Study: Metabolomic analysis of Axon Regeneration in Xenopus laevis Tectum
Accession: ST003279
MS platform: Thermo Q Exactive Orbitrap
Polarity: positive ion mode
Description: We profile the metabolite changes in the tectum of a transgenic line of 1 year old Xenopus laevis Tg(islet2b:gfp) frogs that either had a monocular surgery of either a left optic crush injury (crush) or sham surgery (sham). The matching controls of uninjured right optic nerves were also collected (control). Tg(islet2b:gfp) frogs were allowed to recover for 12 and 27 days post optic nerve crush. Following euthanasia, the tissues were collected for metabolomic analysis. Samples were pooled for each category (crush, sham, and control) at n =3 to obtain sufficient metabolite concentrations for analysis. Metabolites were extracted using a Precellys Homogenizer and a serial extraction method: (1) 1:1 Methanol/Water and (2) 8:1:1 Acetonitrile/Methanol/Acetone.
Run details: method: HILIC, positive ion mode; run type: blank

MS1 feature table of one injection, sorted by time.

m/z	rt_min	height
275.1088	4.65	7.3e4
402.2316	4.65	7.0e4
326.0729	4.65	7.0e4
170.1281	4.65	6.9e4
446.2576	4.65	6.7e4
197.2086	4.65	6.7e4
154.0969	4.65	6.6e4
157.1330	4.65	6.4e4
252.0185	4.65	6.1e4
211.1431	4.65	5.6e4
182.1380	4.65	5.5e4
203.9947	4.65	5.1e4
444.3299	4.65	5.1e4
490.2837	4.65	5.0e4
350.3249	4.65	4.9e4
169.1289	4.65	4.9e4
238.1639	4.65	4.3e4
239.1478	4.65	4.3e4
576.4081	4.67	1.2e5
224.1748	4.67	1.1e5
261.1297	4.67	9.7e4
197.1277	4.67	7.4e4
270.1535	4.67	6.3e4
222.1479	4.67	6.0e4
314.1795	4.67	5.7e4
132.1379	4.67	5.3e4
342.2107	4.67	5.1e4
313.3199	4.67	4.5e4
299.3044	4.67	4.4e4
264.1946	4.67	4.3e4
212.1484	4.71	3.8e5
251.1842	4.71	2.8e5
195.1220	4.71	2.7e5
144.1014	4.71	1.6e5
133.0756	4.71	7.8e4
238.2003	4.71	6.1e4
210.1275	4.71	6.0e4
314.3038	4.71	5.9e4
328.2314	4.71	5.4e4
236.1635	4.71	5.2e4
263.0877	4.71	5.0e4
169.1158	4.71	5.0e4
284.3216	4.71	4.9e4
353.1437	4.71	4.5e4
233.0776	4.71	4.4e4
157.1694	4.71	4.3e4
216.1950	4.72	7.8e4
114.1276	4.74	4.5e5
278.0660	4.74	3.2e5
88.1123	4.74	3.0e5
75.0939	4.74	2.4e5
124.0866	4.74	1.1e5
313.1971	4.74	1.0e5
101.1074	4.74	9.9e4
107.0896	4.74	8.1e4
76.1035	4.74	5.6e4
81.9881	4.74	5.5e4
131.0634	4.74	5.5e4
279.0638	4.74	4.9e4
73.0765	4.74	4.4e4
312.2882	4.74	4.4e4
106.0457	4.76	1.1e5
76.0761	4.76	4.3e4
83.0622	4.77	1.9e5
83.0629	4.77	8.4e4
217.1038	4.84	4.0e5
156.1126	4.84	5.1e4
80.9482	4.88	8.3e4
101.0710	4.94	5.1e4
196.1436	4.95	4.8e5
130.0971	4.95	4.6e5
157.0966	4.95	4.3e5
256.2987	4.95	3.8e5
130.1586	4.95	3.7e5
337.1448	4.95	3.5e5
196.2052	4.95	3.4e5
182.1896	4.95	3.3e5
146.9798	4.95	3.3e5
114.1105	4.95	3.2e5
168.1125	4.95	3.1e5
192.1222	4.95	3.0e5
304.2984	4.95	2.7e5
164.1275	4.95	2.6e5
298.3091	4.95	2.5e5
332.3296	4.95	2.5e5
233.1179	4.95	2.3e5
139.1224	4.95	2.2e5
301.2836	4.95	2.2e5
141.1017	4.95	2.1e5
79.9901	4.95	2.0e5
121.9741	4.95	1.8e5
173.0778	4.95	1.7e5
144.1014	4.95	1.7e5
261.1297	4.95	1.7e5
132.0028	4.95	1.7e5
318.2907	4.95	1.6e5
300.3247	4.95	1.5e5
131.0811	4.95	1.4e5
352.1808	4.95	1.4e5
169.1328	4.95	1.4e5
194.1280	4.95	1.4e5
119.1258	4.95	1.3e5
329.3147	4.95	1.2e5
141.1381	4.95	1.2e5
296.2418	4.95	1.1e5
194.1379	4.95	1.1e5
120.1017	4.95	9.9e4
193.1328	4.95	9.9e4
127.1226	4.95	9.6e4
305.1556	4.95	9.2e4
276.1405	4.95	9.1e4
182.1281	4.95	9.0e4
224.1748	4.95	8.9e4
187.1069	4.95	8.9e4
217.1174	4.95	8.4e4
125.0706	4.95	8.1e4
183.1615	4.95	8.0e4
144.1378	4.95	7.5e4
155.1172	4.95	7.3e4
202.1793	4.95	7.3e4
218.1071	4.95	7.0e4
123.9712	4.95	6.9e4
156.1125	4.95	6.8e4
124.0754	4.95	6.6e4
143.1173	4.95	6.5e4
130.1222	4.95	6.4e4
360.3607	4.95	6.4e4
336.2729	4.95	6.3e4
331.2076	4.95	5.4e4
155.0866	4.95	5.4e4
168.1488	4.95	5.3e4
349.1817	4.95	5.0e4
202.1541	4.95	5.0e4
127.0862	4.95	4.9e4
112.0949	4.95	4.6e4
167.1172	4.95	4.5e4
270.3142	4.95	4.5e4
388.2523	4.95	4.5e4
233.0776	4.95	4.5e4
203.1746	4.95	4.4e4
170.1281	4.95	4.4e4
257.1348	4.95	4.3e4
102.0914	4.99	5.0e5
97.0761	4.99	4.1e5
86.0967	4.99	1.6e5
85.0763	4.99	1.4e5
80.9482	4.99	1.2e5
100.0870	4.99	6.1e4
104.9923	5.01	1.0e5
90.9768	5.04	3.0e5
226.9505	5.04	2.2e5
158.9634	5.04	1.9e5
102.0550	5.08	7.4e4
217.1038	5.09	4.4e5
144.9816	5.09	3.6e5
255.1555	5.09	3.2e5
226.9505	5.09	3.0e5
132.0028	5.09	2.9e5
166.1067	5.09	2.7e5
158.9635	5.09	2.2e5
172.9790	5.09	2.0e5
240.9660	5.09	1.8e5
216.9218	5.09	1.1e5
146.0183	5.09	1.0e5
230.9374	5.09	5.6e4
319.1624	5.09	5.2e4
425.2854	5.09	4.4e4
313.1970	5.10	2.2e5
90.9768	5.16	3.7e5
106.0862	5.16	2.9e5
81.0451	5.16	1.5e5
97.0761	5.16	1.3e5
102.0914	5.16	1.1e5
88.0759	5.16	9.8e4
90.0915	5.16	7.0e4
85.0763	5.16	5.9e4
102.0550	5.16	5.3e4
88.1123	5.16	4.6e4
80.9481	5.16	4.5e4
166.1068	5.17	2.7e5
255.1555	5.17	2.6e5
111.0916	5.17	2.4e5
196.1437	5.17	1.2e5
308.9532	5.17	7.6e4
130.0971	5.17	7.2e4
157.0966	5.17	6.6e4
164.1275	5.17	5.3e4
376.9404	5.17	4.7e4
217.1038	5.27	2.9e5
166.1068	5.27	2.0e5
118.1225	5.27	1.5e5
158.9635	5.27	1.4e5
188.0886	5.27	7.1e4
294.9377	5.27	5.8e4
227.1245	5.27	5.1e4
199.9899	5.27	4.2e4
113.1073	5.33	2.8e5
210.1329	5.33	7.8e4
118.1225	5.33	7.1e4
83.0607	5.33	7.1e4
90.9769	5.33	5.8e4
111.0917	5.33	5.4e4
79.9901	5.36	6.4e4
74.0969	5.43	3.0e5
132.0029	5.43	4.8e4
74.0969	5.48	2.1e5
226.9506	5.48	1.1e5
104.1071	5.49	1.7e5
79.9901	5.49	4.8e4
158.9636	5.49	4.6e4
285.3335	5.52	4.4e4
79.9901	5.58	6.2e4
83.0608	5.58	5.8e4
226.9507	5.59	7.3e4
104.1071	5.70	1.6e5
74.0969	5.70	1.4e5
226.9507	5.70	9.0e4
83.0608	5.70	6.8e4
102.0915	5.70	4.7e4
79.9901	5.70	4.4e4
240.9662	5.70	4.3e4
106.0458	5.70	4.3e4
74.0969	5.76	1.3e5
284.3301	5.80	4.9e5
256.2989	5.80	4.3e4
105.0424	5.85	1.9e5
284.3301	5.88	4.0e5
273.1662	5.88	4.3e4
232.1148	5.89	2.1e5
74.0969	5.90	1.1e5
104.1071	5.94	3.7e5
113.1073	5.94	1.1e5
102.0915	5.94	9.1e4
83.0607	5.94	7.5e4
79.9901	5.94	6.4e4
232.1147	5.98	2.2e5
232.1148	6.01	1.8e5
74.0969	6.02	6.4e4
284.3301	6.08	4.6e5
113.1073	6.08	1.9e5
232.1148	6.08	1.7e5
83.0607	6.08	1.0e5
79.9901	6.08	9.5e4
106.0457	6.08	6.6e4
86.0967	6.08	5.9e4
273.1662	6.08	5.3e4
113.1073	6.23	2.0e5
102.0915	6.23	1.4e5
79.9901	6.23	8.3e4
106.0457	6.23	6.8e4
86.0968	6.23	5.7e4
74.0969	6.26	1.5e5
232.1147	6.30	2.2e5
273.1662	6.30	8.6e4
217.1039	6.30	7.6e4
256.2989	6.30	6.6e4
304.2987	6.30	5.9e4
298.3093	6.30	5.8e4
255.1557	6.30	5.4e4
313.1973	6.30	4.9e4
226.9507	6.30	4.5e4
113.1073	6.34	2.1e5
79.9901	6.34	7.6e4
86.0968	6.35	4.5e4
113.1072	6.38	5.9e4
102.0914	6.39	1.2e5
83.0607	6.39	1.1e5
217.1040	6.39	5.4e4
111.0917	6.39	4.5e4
106.0457	6.43	6.5e4
232.1148	6.47	9.7e4
113.1073	6.56	1.7e5
102.0915	6.56	9.7e4
83.0608	6.56	6.0e4
79.9901	6.56	5.8e4
284.3301	6.57	3.9e5
105.0424	6.57	3.7e5
232.1148	6.57	1.2e5
273.1662	6.57	5.8e4
255.1558	6.57	4.5e4
104.1071	6.63	9.7e4
102.0915	6.64	9.2e4
273.1662	6.64	7.8e4
217.1040	6.64	6.3e4
83.0608	6.64	6.0e4
79.9901	6.64	5.9e4
255.1557	6.64	5.9e4
215.1247	6.64	5.1e4
256.2989	6.64	5.1e4
313.1973	6.64	4.6e4
232.1148	6.65	1.6e5
105.0423	6.66	3.1e5
113.1073	6.70	1.5e5
102.0915	6.70	8.5e4
83.0608	6.70	5.2e4
79.9901	6.70	4.4e4
113.1073	6.82	2.2e5
232.1148	6.82	1.5e5
273.1662	6.82	1.0e5
217.1040	6.82	8.4e4
255.1558	6.82	7.1e4
256.2989	6.82	7.1e4
215.1247	6.82	6.0e4
313.1973	6.82	5.9e4
298.3094	6.82	4.8e4
304.2988	6.82	4.8e4
83.0608	6.83	9.7e4
79.9901	6.83	9.1e4
106.0457	6.83	5.7e4
111.0917	6.83	4.8e4
284.3301	6.90	4.4e5
273.1662	6.90	6.2e4
255.1558	6.90	4.9e4
217.1040	6.90	4.8e4
104.1071	6.91	2.0e5
113.1073	6.91	1.4e5
102.0915	6.91	6.5e4
105.0424	6.94	4.9e4
217.1039	6.96	5.2e4
105.0424	6.98	2.5e5
232.1148	6.98	1.1e5
104.1071	6.98	1.1e5
102.0915	7.00	1.9e5
79.9901	7.00	1.1e5
83.0608	7.04	1.5e5
111.0917	7.04	7.3e4
86.0968	7.04	5.9e4
113.1073	7.07	1.9e5
273.1662	7.07	1.0e5
217.1040	7.07	7.5e4
255.1558	7.07	7.1e4
313.1974	7.07	5.9e4
256.2990	7.07	5.8e4
298.3094	7.07	4.9e4
304.2988	7.07	4.6e4
102.0915	7.18	6.3e4
79.9901	7.18	4.2e4
284.3302	7.20	2.1e5
232.1148	7.20	7.3e4
113.1074	7.28	5.9e4
284.3302	7.29	4.9e5
105.0424	7.29	3.6e5
113.1073	7.29	1.8e5
74.0969	7.29	1.8e5
104.1071	7.29	1.4e5
273.1663	7.29	1.0e5
232.1148	7.29	6.8e4
255.1558	7.29	6.7e4
217.1040	7.29	6.6e4
313.1974	7.29	5.5e4
102.0915	7.29	5.1e4
256.2990	7.29	4.8e4
215.1248	7.29	4.6e4
105.0424	7.35	2.4e5
102.0914	7.41	1.3e5
79.9901	7.41	8.9e4
111.0917	7.41	5.8e4
284.3301	7.42	3.5e5
273.1662	7.42	6.4e4
232.1148	7.43	6.8e4
255.1558	7.43	5.3e4
217.1040	7.43	4.4e4
105.0424	7.48	4.7e5
104.1071	7.48	2.0e5
102.0915	7.48	7.3e4
284.3301	7.59	4.9e5
111.0917	7.59	8.6e4
106.0457	7.59	6.2e4
217.1040	7.59	5.9e4
256.2989	7.59	4.6e4
215.1247	7.59	4.4e4
113.1073	7.60	3.2e5
86.0968	7.60	6.1e4
97.0762	7.60	4.8e4
215.1247	7.63	4.5e4
104.1071	7.64	4.5e5
74.0969	7.67	4.4e5
273.1663	7.68	1.1e5
255.1558	7.68	7.9e4
217.1040	7.68	7.5e4
313.1974	7.68	5.5e4
113.1073	7.69	2.3e5
232.1148	7.69	7.6e4
74.0969	7.73	4.7e4
104.1071	7.76	2.4e5
113.1073	7.76	1.5e5
102.0915	7.76	7.6e4
79.9901	7.76	4.8e4
273.1662	7.78	1.4e5
255.1558	7.78	9.8e4
217.1040	7.78	9.1e4
313.1974	7.78	8.7e4
256.2990	7.78	6.1e4
304.2988	7.78	5.3e4
298.3094	7.78	4.6e4
261.1300	7.78	4.5e4
105.0424	7.83	4.1e5
74.0969	7.83	2.6e5
104.1071	7.83	1.5e5
284.3301	7.84	3.8e5
